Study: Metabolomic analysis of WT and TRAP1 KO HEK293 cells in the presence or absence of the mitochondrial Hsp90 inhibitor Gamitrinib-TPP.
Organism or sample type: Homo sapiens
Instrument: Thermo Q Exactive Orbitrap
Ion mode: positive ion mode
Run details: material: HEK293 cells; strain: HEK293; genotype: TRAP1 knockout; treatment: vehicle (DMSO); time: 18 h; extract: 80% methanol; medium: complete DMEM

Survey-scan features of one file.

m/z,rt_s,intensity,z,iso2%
154.123,1011,2.0e4,-,-
175.136,1012,3.2e4,-,-
107.070,1012,1.7e4,-,-
168.123,1013,2.9e4,-,-
128.082,1013,2.0e4,-,-
175.127,1015,2.3e5,-,-
175.108,1015,7.4e4,-,-
112.087,1015,4.3e4,-,-
116.118,1015,3.5e4,-,-
125.107,1015,2.6e4,-,-
133.086,1015,2.3e4,-,-
164.143,1015,1.8e4,-,-
184.133,1015,1.5e4,-,-
158.093,1016,2.4e5,-,-
175.125,1016,2.1e5,-,-
174.088,1016,2.2e4,-,-
127.098,1017,9.4e4,-,-
219.083,1019,1.7e5,1,-
317.060,1019,7.3e4,-,-
70.065,1019,5.4e4,-,-
173.104,1019,3.3e4,-,-
129.113,1019,2.8e4,-,-
121.086,1019,2.3e4,-,-
395.037,1019,2.0e4,-,-
222.112,1019,1.5e4,-,-
179.090,1020,3.5e4,-,-
339.041,1020,3.0e4,-,-
341.918,1020,1.6e4,-,-
295.078,1021,1.0e5,-,-
355.086,1021,3.0e4,-,-
259.075,1021,2.6e4,-,-
366.881,1021,2.4e4,-,-
235.057,1021,2.3e4,-,-
175.092,1021,1.9e4,-,-
415.036,1021,1.6e4,-,-
391.053,1021,1.5e4,-,-
158.092,1022,2.3e5,1,-
142.123,1022,5.8e4,-,-
213.075,1022,3.1e4,-,-
157.109,1022,2.7e4,-,-
